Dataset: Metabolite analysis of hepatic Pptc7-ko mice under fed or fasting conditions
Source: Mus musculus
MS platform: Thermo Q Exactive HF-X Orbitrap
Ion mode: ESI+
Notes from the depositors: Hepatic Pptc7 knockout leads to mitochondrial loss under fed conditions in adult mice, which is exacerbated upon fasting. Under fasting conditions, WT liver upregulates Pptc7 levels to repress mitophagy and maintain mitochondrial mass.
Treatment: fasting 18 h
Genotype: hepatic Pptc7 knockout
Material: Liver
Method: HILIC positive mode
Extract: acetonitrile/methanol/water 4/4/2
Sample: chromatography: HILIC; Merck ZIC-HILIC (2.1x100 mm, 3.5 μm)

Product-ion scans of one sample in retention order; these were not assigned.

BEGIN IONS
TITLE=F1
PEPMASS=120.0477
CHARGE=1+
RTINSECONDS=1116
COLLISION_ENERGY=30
78.001 2
78.985 1
96.012 28
96.996 4
100.022 2
102.037 4
120.048 100
END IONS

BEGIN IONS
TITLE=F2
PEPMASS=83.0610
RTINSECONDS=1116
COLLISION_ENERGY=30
55.055 1
56.050 4
83.061 100
END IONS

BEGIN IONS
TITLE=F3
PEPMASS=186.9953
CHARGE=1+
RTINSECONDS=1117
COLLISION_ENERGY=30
104.993 100
END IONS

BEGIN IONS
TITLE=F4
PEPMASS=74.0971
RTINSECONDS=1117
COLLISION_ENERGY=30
56.050 11
57.034 6
57.045 2
74.097 100
END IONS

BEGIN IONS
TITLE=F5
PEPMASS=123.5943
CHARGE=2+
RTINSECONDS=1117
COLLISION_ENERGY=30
58.066 13
67.055 16
78.063 100
80.050 12
81.053 13
83.061 19
97.053 12
117.103 64
123.595 13
143.118 10
155.118 25
183.149 79
229.155 86
230.158 11
END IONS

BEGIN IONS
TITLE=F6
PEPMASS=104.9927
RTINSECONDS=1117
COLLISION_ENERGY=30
51.986 60
53.940 46
59.069 59
60.082 81
61.085 100
103.055 53
END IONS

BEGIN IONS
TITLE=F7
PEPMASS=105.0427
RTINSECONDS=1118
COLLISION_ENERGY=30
60.081 57
61.085 100
101.992 73
END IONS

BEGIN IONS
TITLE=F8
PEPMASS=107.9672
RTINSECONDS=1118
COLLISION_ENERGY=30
80.050 39
81.045 100
END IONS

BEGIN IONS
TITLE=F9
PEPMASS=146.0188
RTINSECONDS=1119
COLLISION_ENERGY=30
56.050 47
57.034 100
74.984 34
80.095 40
86.061 39
87.044 47
119.147 34
END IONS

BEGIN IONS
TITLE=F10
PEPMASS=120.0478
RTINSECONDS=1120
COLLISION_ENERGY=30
78.001 2
78.985 1
96.012 29
96.996 5
100.022 2
102.037 4
120.048 100
END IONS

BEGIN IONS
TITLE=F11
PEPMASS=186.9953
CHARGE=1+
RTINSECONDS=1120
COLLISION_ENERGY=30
104.993 100
END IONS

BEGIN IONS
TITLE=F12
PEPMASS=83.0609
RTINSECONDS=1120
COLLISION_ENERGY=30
55.055 1
56.050 5
83.061 100
END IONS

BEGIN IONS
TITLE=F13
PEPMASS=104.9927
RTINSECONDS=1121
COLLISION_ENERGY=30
61.085 91
79.055 100
END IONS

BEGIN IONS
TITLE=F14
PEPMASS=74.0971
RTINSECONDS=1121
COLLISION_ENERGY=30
56.050 10
57.034 6
57.045 2
74.097 100
END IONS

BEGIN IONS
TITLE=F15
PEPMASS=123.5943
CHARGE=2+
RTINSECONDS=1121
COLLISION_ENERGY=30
58.066 12
67.055 18
78.063 100
80.050 10
81.054 11
83.061 12
92.079 13
97.053 12
117.103 63
123.594 11
143.118 11
155.118 26
183.149 78
229.155 85
END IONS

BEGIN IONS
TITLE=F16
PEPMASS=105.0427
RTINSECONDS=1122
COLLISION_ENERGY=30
60.082 100
61.085 69
END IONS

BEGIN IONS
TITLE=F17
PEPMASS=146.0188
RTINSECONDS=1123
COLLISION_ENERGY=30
52.933 42
56.050 50
57.034 100
86.061 54
136.993 58
END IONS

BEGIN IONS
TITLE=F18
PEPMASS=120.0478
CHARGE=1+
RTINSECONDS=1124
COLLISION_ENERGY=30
78.001 2
78.985 1
96.012 28
96.996 5
100.022 2
102.037 4
120.048 100
END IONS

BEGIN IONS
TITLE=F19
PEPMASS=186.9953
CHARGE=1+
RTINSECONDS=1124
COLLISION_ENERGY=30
104.993 100
END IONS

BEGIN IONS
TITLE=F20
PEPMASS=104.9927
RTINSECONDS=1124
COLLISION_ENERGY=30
55.913 56
60.082 100
61.085 76
72.922 50
79.055 79
94.000 53
104.993 55
END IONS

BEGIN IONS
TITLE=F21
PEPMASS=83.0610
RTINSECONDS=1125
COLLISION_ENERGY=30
56.050 6
83.061 100
END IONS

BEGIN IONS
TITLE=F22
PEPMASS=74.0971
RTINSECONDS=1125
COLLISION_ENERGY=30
56.050 10
57.034 6
57.045 2
74.097 100
END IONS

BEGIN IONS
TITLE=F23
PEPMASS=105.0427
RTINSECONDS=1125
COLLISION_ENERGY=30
60.081 71
61.085 100
64.958 56
79.055 92
END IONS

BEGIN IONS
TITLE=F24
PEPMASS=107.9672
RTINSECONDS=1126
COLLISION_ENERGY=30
52.975 19
68.891 23
80.050 49
81.045 100
END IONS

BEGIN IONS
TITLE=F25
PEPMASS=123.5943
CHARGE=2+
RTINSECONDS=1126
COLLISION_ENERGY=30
58.066 10
59.074 11
67.055 18
78.063 100
80.050 18
81.053 17
83.061 25
92.079 15
97.053 11
117.103 66
119.019 14
155.118 28
183.149 83
229.155 79
END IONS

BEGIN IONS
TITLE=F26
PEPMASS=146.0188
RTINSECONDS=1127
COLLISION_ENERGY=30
57.034 92
68.096 36
82.065 38
86.061 37
87.045 100
END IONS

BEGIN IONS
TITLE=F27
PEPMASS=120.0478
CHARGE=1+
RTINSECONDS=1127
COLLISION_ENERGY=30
78.001 2
78.985 1
96.012 29
96.996 4
100.022 2
102.037 4
120.048 100
END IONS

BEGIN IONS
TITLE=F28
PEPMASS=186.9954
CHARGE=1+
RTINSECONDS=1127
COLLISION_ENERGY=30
104.993 100
END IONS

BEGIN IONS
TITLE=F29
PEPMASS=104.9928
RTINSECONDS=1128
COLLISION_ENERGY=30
60.081 44
61.085 100
79.055 45
103.055 50
END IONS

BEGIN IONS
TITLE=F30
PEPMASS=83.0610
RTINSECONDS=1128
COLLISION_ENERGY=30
55.055 1
56.050 4
83.061 100
END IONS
